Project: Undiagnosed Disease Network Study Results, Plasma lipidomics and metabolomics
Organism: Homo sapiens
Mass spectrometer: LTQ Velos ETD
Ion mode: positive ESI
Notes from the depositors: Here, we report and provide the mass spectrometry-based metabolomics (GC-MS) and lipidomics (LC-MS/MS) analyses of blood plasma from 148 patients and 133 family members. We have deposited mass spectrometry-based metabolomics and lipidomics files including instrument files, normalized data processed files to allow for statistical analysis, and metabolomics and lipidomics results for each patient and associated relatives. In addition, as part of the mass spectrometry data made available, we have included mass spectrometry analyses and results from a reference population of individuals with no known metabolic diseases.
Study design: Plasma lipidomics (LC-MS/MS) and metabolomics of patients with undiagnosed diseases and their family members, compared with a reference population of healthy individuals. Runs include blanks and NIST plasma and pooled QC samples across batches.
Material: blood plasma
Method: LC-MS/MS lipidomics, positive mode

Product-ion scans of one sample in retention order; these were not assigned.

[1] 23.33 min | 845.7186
184.161: 0.09
460.415: 0.03
521.935: 0.04
530.214: 0.08
530.983: 0.04
543.066: 0.03
606.081: 0.03
607.437: 0.03
612.692: 0.02
613.990: 0.06
630.741: 0.27
631.690: 0.18
632.685: 0.04
633.598: 0.03
635.732: 0.02
637.487: 0.04
638.807: 0.02
656.861: 0.04
662.683: 0.05
754.199: 0.02
772.145: 0.04
785.685: 0.02
786.696: 0.06
787.693: 0.02
798.305: 0.03
799.857: 0.02
807.059: 0.08
810.011: 0.04
810.847: 0.02
813.665: 0.03
815.697: 0.10
816.521: 0.42
827.950: 0.27
828.939: 0.04
836.529: 1.00
837.414: 0.32

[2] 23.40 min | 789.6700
184.098: 1.00
185.080: 0.18
186.076: 0.04
770.727: 0.16
771.762: 0.09

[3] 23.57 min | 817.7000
184.072: 1.00
185.063: 0.25
186.051: 0.09
799.953: 0.14

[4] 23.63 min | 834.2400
149.045: 0.33
167.056: 0.06
184.073: 0.43
221.084: 0.46
222.085: 0.11
223.081: 0.11
225.043: 0.22
239.095: 0.17
281.050: 0.39
282.050: 0.15
283.048: 0.14
285.009: 0.13
299.061: 0.38
300.063: 0.12
301.058: 0.15
341.017: 0.14
342.019: 0.08
343.016: 0.11
355.070: 1.00
356.070: 0.45
357.067: 0.66
359.027: 0.15
360.028: 0.05
361.026: 0.10
400.985: 0.06
415.037: 0.15
416.038: 0.07
417.034: 0.23
431.087: 0.07
518.863: 0.11
606.613: 0.09
612.612: 0.06
630.621: 0.05
632.634: 0.58
633.643: 0.06
805.135: 0.08

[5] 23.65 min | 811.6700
146.982: 0.12
184.073: 0.08
606.619: 0.03
628.600: 0.64
629.604: 0.11
752.593: 1.00
753.598: 0.17
811.666: 0.24

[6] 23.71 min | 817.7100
184.089: 1.00
185.047: 0.26
186.055: 0.10
757.741: 0.03
761.748: 0.09
799.797: 0.16

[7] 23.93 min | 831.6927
184.048: 1.00
185.021: 0.03
669.749: 0.10
771.684: 0.06
787.739: 0.02
813.773: 0.42

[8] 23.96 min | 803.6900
184.048: 1.00
185.077: 0.16
186.032: 0.03
784.797: 0.14
785.823: 0.09

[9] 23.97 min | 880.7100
184.060: 1.00
185.057: 0.17
186.010: 0.03
593.509: 0.04
696.770: 0.03
820.684: 0.12
821.758: 0.06

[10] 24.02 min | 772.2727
147.065: 0.06
149.045: 0.42
167.055: 0.08
184.073: 0.51
207.032: 0.12
209.011: 0.03
221.084: 1.00
225.043: 0.58
227.023: 0.03
239.095: 0.38
281.051: 0.34
295.103: 0.21
299.061: 0.34
341.017: 0.03
355.070: 0.08
369.122: 0.08
410.343: 0.02
609.000: 0.02
612.607: 0.04
656.106: 0.02
735.463: 0.02
754.460: 0.02

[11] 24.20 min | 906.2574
147.066: 0.07
149.045: 0.45
167.055: 0.06
184.073: 0.48
185.077: 0.05
207.032: 0.07
209.011: 0.03
221.084: 0.64
223.063: 0.02
225.043: 0.38
239.095: 0.25
266.999: 0.10
281.051: 0.47
285.009: 0.29
295.103: 0.05
299.061: 0.40
324.986: 0.03
326.965: 0.04
341.017: 0.71
344.976: 0.07
355.070: 1.00
359.028: 0.67
400.984: 0.17
415.036: 0.18
418.995: 0.07
429.088: 0.34
475.002: 0.05
489.055: 0.03

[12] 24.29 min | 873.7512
184.090: 0.12
438.896: 0.08
489.374: 0.07
526.497: 0.17
558.401: 0.09
563.858: 0.10
575.285: 0.07
576.809: 0.09
590.566: 0.20
599.607: 0.09
600.615: 0.07
613.606: 0.07
632.912: 0.08
634.549: 0.09
635.588: 0.51
670.725: 0.07
672.650: 0.09
690.082: 0.65
690.769: 0.30
722.187: 0.07
742.734: 0.08
743.627: 0.16
765.840: 0.12
794.636: 0.10
813.859: 0.21
814.780: 0.39
815.822: 0.30
837.818: 0.44
838.720: 0.33
844.685: 0.16
846.074: 0.06
853.273: 0.08
855.082: 0.27
855.905: 1.00
856.769: 0.38
864.427: 0.10
